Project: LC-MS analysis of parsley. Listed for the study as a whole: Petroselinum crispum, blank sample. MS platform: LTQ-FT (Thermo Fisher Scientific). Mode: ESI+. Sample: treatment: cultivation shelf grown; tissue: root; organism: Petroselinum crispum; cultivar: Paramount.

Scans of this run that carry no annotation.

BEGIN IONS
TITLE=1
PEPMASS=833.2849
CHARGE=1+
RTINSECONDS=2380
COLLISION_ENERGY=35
249.851 21
268.289 21
309.217 26
341.289 16
355.194 24
393.371 24
443.359 19
474.450 20
507.574 35
513.400 19
524.348 35
559.073 31
569.218 18
589.520 20
595.586 18
621.803 37
657.197 22
663.919 19
667.282 64
678.194 45
685.213 81
688.116 16
699.149 34
700.589 17
701.573 75
703.904 38
704.525 29
710.223 34
712.209 100
713.501 37
732.034 21
747.846 21
775.538 36
784.365 50
789.106 64
814.518 81
END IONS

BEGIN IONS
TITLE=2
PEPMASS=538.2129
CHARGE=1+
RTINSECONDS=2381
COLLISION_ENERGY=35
161.070 12
218.018 9
224.897 14
277.203 14
289.009 8
295.305 27
302.955 7
307.292 7
313.045 12
317.325 8
339.287 19
340.013 21
341.011 11
343.417 18
358.102 8
359.164 18
362.169 8
372.115 12
376.071 42
380.242 9
383.310 7
394.485 18
396.216 17
398.374 9
409.285 16
435.475 13
464.520 22
485.587 8
494.049 12
496.138 11
502.337 33
508.459 13
510.419 13
519.566 44
520.273 100
528.607 36
END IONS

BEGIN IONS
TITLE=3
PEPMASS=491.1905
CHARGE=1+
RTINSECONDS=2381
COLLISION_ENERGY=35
161.813 7
163.057 37
164.097 11
165.155 16
180.002 8
187.014 9
200.006 8
249.176 8
295.203 9
303.354 8
313.338 32
323.018 18
324.196 16
325.342 15
331.200 16
332.336 7
338.225 9
343.000 10
346.886 8
359.064 8
360.035 9
364.067 9
378.212 6
381.214 6
384.972 25
394.471 6
395.263 10
424.189 10
444.820 11
448.426 12
449.361 15
455.808 6
457.324 43
475.208 100
478.300 6
483.944 11
END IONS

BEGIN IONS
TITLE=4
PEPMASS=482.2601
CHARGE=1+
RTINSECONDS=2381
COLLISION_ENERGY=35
202.821 2
242.994 2
284.337 3
292.016 3
304.210 5
315.200 3
317.023 2
320.218 3
323.684 3
329.281 3
331.223 4
333.315 9
334.058 4
335.237 10
344.346 3
353.340 2
359.412 4
364.448 2
380.391 3
393.412 3
394.313 2
403.861 3
417.696 9
420.370 2
436.326 5
438.656 5
442.428 3
446.233 18
464.247 100
465.318 9
467.662 5
473.057 9
END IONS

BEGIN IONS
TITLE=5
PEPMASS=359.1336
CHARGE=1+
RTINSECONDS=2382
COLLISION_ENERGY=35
137.076 8
147.004 4
163.005 6
175.107 2
179.106 8
187.066 6
205.089 2
217.095 4
235.208 2
291.152 5
299.156 2
309.126 3
311.296 4
313.131 11
323.236 8
329.229 4
341.132 100
349.842 2
END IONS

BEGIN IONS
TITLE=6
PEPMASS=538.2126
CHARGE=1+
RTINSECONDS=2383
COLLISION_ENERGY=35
203.078 23
213.131 11
262.961 13
279.055 7
295.061 10
304.213 10
306.201 7
315.262 10
316.938 9
330.324 8
337.088 8
339.326 12
340.385 14
344.914 9
357.656 25
374.260 8
376.130 66
399.315 13
409.321 7
415.397 9
417.203 22
447.786 20
449.265 17
472.340 10
491.490 8
495.858 10
501.470 24
502.279 19
508.068 8
511.323 9
519.658 34
520.424 100
522.186 8
523.645 18
528.945 50
530.467 7
END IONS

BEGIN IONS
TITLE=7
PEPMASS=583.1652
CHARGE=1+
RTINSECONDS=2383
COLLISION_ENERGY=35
175.220 6
227.192 7
311.068 14
342.154 11
382.395 15
402.169 16
403.069 9
420.380 45
421.292 12
425.238 11
433.885 10
445.025 6
449.417 8
451.446 6
460.800 10
462.025 15
490.321 12
491.335 7
496.278 13
507.217 7
508.548 8
509.298 5
510.153 7
521.276 10
524.351 10
536.334 16
538.495 6
539.404 27
543.029 12
545.415 15
546.360 6
547.331 12
564.309 97
565.311 100
573.717 8
575.225 7
END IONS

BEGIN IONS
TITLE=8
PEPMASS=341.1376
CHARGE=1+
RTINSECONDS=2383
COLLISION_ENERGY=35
137.005 42
161.036 14
175.094 15
178.970 4
187.127 6
189.123 3
217.046 8
259.194 3
263.243 6
279.148 3
291.138 30
295.084 2
297.148 3
309.155 28
311.182 29
313.271 4
323.220 100
END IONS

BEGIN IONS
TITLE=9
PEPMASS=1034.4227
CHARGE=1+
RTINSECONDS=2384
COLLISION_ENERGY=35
344.236 27
391.403 13
404.383 24
438.484 24
475.687 17
512.827 13
525.314 31
586.311 29
615.177 11
634.459 11
651.111 23
733.872 28
788.519 77
812.540 22
823.796 34
872.213 25
878.048 22
880.715 32
887.458 23
920.957 58
954.177 67
989.238 18
992.293 23
1016.631 100
END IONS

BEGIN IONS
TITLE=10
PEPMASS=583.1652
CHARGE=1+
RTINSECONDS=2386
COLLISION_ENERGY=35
257.092 10
275.243 6
310.822 6
357.339 11
375.421 9
389.293 7
397.144 7
402.180 53
406.849 6
409.260 7
410.323 14
416.805 11
420.085 38
421.059 29
428.013 6
435.448 19
450.172 7
451.240 10
452.120 7
453.394 23
460.678 7
489.204 9
490.541 13
491.167 8
497.050 10
504.203 12
509.110 14
517.404 7
519.043 6
537.376 11
539.096 57
547.183 19
551.354 7
559.036 10
564.235 92
565.409 100
END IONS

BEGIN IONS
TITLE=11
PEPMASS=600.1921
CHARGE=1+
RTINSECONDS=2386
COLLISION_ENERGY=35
256.822 4
308.193 14
322.299 5
403.281 3
417.039 6
423.494 4
426.764 4
433.221 3
435.276 17
437.107 5
453.280 13
453.985 4
470.984 16
480.965 3
489.414 3
491.790 7
502.183 6
505.707 5
512.921 4
518.353 4
525.443 4
533.197 4
535.272 4
540.254 16
545.100 3
546.391 5
554.425 5
556.342 6
564.342 55
568.716 5
570.120 4
577.880 5
579.781 5
581.283 11
582.225 100
590.489 4
END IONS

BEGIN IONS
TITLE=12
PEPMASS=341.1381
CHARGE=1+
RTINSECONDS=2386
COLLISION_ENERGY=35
136.976 37
161.093 15
175.067 14
179.095 2
187.104 4
217.053 12
259.122 4
263.265 5
279.234 3
291.072 26
297.237 2
309.168 31
311.228 24
313.033 3
323.158 100
END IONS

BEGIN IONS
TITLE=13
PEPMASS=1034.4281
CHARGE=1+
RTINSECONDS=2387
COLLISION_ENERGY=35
345.320 55
605.093 22
611.587 29
616.482 25
617.443 37
635.305 18
692.208 19
698.179 29
719.546 28
812.185 55
847.806 16
853.807 13
858.160 63
867.560 20
888.457 44
903.668 47
905.282 24
934.175 16
961.886 100
988.220 14
1018.847 35
END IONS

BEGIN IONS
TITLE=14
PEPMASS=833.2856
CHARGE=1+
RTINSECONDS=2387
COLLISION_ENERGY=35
287.744 22
295.112 11
309.026 23
312.917 15
355.180 30
380.374 22
410.690 38
428.414 19
434.347 10
439.289 12
452.153 9
506.042 21
525.541 23
579.894 26
602.519 13
612.554 18
649.692 11
685.590 26
687.311 54
705.388 25
714.995 19
717.407 10
735.591 20
740.404 22
752.287 17
753.379 13
758.379 11
774.487 19
785.387 11
786.137 19
789.466 40
790.548 25
798.647 18
804.146 16
815.782 43
816.502 100
END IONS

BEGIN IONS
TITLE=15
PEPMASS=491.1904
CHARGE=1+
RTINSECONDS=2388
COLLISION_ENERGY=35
160.994 55
163.016 100
175.077 16
179.116 4
187.136 21
191.038 3
199.094 5
201.213 3
202.995 3
217.044 20
259.108 6
275.039 3
277.106 5
283.269 8
291.105 18
293.085 4
295.118 5
301.122 17
311.111 69
319.113 4
323.119 95
329.284 4
331.076 3
341.098 34
349.278 5
353.255 7
358.908 5
383.178 7
395.181 6
397.417 4
399.225 7
425.267 14
437.264 19
443.358 13
455.260 55
473.129 54
END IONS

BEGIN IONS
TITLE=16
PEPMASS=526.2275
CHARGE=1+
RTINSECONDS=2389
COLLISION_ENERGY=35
161.021 3
311.219 7
323.153 6
341.170 22
358.963 7
473.229 6
490.216 10
491.098 100
507.269 5
508.432 2
END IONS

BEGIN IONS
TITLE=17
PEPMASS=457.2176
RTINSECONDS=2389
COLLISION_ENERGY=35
209.046 9
249.128 100
411.155 11
426.290 4
439.151 3
END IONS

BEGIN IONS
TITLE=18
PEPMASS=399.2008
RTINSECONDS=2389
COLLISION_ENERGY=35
130.062 6
145.180 4
220.034 3
221.065 3
237.175 2
282.300 4
291.234 30
292.212 4
309.128 2
316.390 4
325.160 4
334.339 35
335.314 2
339.280 2
340.133 2
343.129 10
345.229 4
347.935 2
363.054 5
367.293 4
369.296 4
370.856 2
380.389 14
381.176 100
389.778 6
END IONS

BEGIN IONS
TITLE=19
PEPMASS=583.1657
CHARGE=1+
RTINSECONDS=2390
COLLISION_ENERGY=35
250.824 13
333.029 10
335.356 15
347.089 10
353.085 9
355.193 11
363.125 17
402.097 62
419.089 10
420.205 86
421.134 35
427.350 24
435.236 13
457.320 16
458.853 10
461.425 9
495.213 9
497.325 46
502.263 16
519.424 11
538.531 46
539.318 53
543.639 13
546.346 18
551.882 18
556.439 26
557.387 11
559.439 14
560.431 9
561.672 20
564.316 86
565.322 100
566.313 11
568.278 11
573.658 27
574.312 17
END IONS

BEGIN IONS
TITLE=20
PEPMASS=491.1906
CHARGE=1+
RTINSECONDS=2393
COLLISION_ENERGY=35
161.053 67
163.083 100
175.047 14
179.134 11
187.055 35
199.120 10
217.080 24
259.101 6
262.163 5
263.257 5
285.178 6
291.163 14
293.126 9
301.169 15
311.167 83
313.195 8
319.149 10
322.068 7
323.250 89
331.187 7
335.289 5
341.250 61
353.254 9
358.434 6
359.235 7
361.229 8
362.399 7
383.252 5
407.316 7
419.356 8
425.084 12
437.271 26
443.098 25
455.202 75
473.154 89
474.039 7
END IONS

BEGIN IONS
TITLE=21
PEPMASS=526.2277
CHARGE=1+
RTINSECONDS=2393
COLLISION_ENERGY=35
161.051 4
311.050 5
323.225 6
338.838 2
341.193 24
348.333 2
357.325 3
358.949 5
364.224 3
365.251 6
396.936 2
436.243 2
442.876 2
445.478 2
455.315 2
460.790 3
473.153 12
490.130 15
491.042 100
503.557 2
507.480 4
508.342 11
END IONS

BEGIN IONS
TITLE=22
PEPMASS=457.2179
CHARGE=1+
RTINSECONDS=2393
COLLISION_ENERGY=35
130.016 2
249.146 100
411.199 11
426.287 4
END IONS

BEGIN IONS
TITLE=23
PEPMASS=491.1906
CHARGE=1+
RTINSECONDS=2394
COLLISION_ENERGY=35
161.024 56
162.070 24
162.984 100
164.061 33
175.130 7
187.051 22
217.052 17
218.115 28
292.288 10
295.172 7
301.134 10
311.066 53
312.267 38
323.157 70
324.272 55
329.100 9
340.986 48
342.187 44
344.221 9
359.981 13
363.288 15
393.478 8
420.803 9
426.079 7
431.717 8
437.315 12
438.210 11
443.310 12
446.320 16
447.193 14
455.402 34
456.195 55
473.121 33
474.225 79
475.395 9
482.728 12
END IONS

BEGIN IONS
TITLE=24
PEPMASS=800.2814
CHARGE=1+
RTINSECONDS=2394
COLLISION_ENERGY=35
230.269 3
231.045 18
237.143 3
248.929 12
253.291 3
271.116 2
286.092 3
287.178 3
301.252 8
319.172 31
357.012 7
375.193 27
391.426 2
392.942 100
405.364 8
410.354 22
411.049 47
423.107 13
440.026 4
440.741 5
441.433 5
457.411 3
459.049 22
500.682 4
504.405 3
509.504 3
517.549 2
537.093 7
620.207 4
628.740 3
734.080 5
778.208 4
781.720 7
782.556 2
787.475 5
788.290 2
END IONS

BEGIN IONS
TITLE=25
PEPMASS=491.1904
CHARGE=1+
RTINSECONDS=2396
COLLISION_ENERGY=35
161.122 60
162.984 93
175.135 11
178.905 6
187.144 23
217.089 22
259.082 5
279.157 9
291.206 25
295.081 5
301.165 12
311.187 55
323.131 100
325.266 6
329.309 5
331.191 14
341.179 63
353.206 9
357.420 5
361.147 6
365.172 5
399.070 9
407.276 7
419.221 7
423.279 4
425.231 14
431.484 4
437.207 9
443.180 20
452.952 6
455.257 43
472.449 18
473.205 92
474.112 4
476.082 5
482.487 6
END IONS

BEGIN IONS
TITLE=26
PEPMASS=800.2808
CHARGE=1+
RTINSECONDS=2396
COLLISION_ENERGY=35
231.000 20
235.159 3
247.109 3
248.995 16
253.022 7
271.167 5
273.099 7
291.108 3
301.199 11
319.206 33
338.263 2
339.022 3
349.332 9
356.938 12
375.035 49
392.989 100
405.105 17
410.894 86
423.000 11
441.033 23
453.362 2
458.532 13
459.200 19
476.114 2
500.077 3
519.330 5
536.542 3
537.289 3
552.139 3
555.034 2
606.776 2
669.993 4
715.951 2
767.279 3
781.485 5
782.390 6
END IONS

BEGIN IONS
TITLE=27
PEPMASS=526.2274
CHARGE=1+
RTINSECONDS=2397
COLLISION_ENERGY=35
311.090 7
323.231 6
341.032 19
348.229 4
349.037 3
359.210 3
362.785 4
364.256 7
365.300 23
381.109 3
388.409 3
419.687 3
425.146 2
438.206 2
445.917 7
460.119 4
473.473 5
479.410 2
490.992 100
507.405 5
508.259 9
511.549 2
517.590 6
END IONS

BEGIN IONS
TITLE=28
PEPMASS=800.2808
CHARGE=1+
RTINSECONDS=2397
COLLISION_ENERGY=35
231.000 39
240.136 4
248.853 18
253.145 8
269.086 6
273.109 6
301.155 8
319.200 41
320.243 5
338.903 6
357.102 17
358.191 6
373.807 7
374.928 44
376.247 6
392.388 22
393.010 96
393.964 17
405.022 15
410.840 100
411.949 15
423.057 12
441.016 29
442.141 13
459.011 40
460.255 7
514.585 5
555.130 6
572.883 5
711.492 5
742.995 4
756.648 4
757.378 6
771.511 7
772.806 4
783.409 5
END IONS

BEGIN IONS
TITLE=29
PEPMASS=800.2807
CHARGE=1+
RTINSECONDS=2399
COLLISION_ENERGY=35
231.052 27
237.146 5
241.194 5
243.300 3
248.990 15
253.092 7
271.167 4
273.263 6
293.147 3
301.196 5
319.255 29
336.850 4
338.988 4
357.032 19
374.966 49
376.028 3
392.288 18
393.049 100
405.203 21
410.295 13
410.954 75
423.022 16
440.684 14
441.290 19
458.270 3
459.057 22
519.088 4
536.966 6
555.063 3
636.270 3
671.079 2
752.170 3
763.782 3
781.189 7
782.520 5
END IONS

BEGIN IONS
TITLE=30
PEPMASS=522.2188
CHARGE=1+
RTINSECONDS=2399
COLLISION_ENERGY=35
149.012 4
153.025 4
162.887 2
181.006 100
203.120 3
271.176 4
288.911 5
294.327 3
307.186 5
325.096 38
339.013 2
341.413 4
342.818 42
345.337 11
359.247 3
360.292 7
367.229 2
374.095 3
391.266 3
398.209 4
399.037 4
404.360 2
417.395 3
447.278 3
481.226 3
485.557 4
486.203 3
503.243 3
504.236 12
505.136 5
513.245 3
END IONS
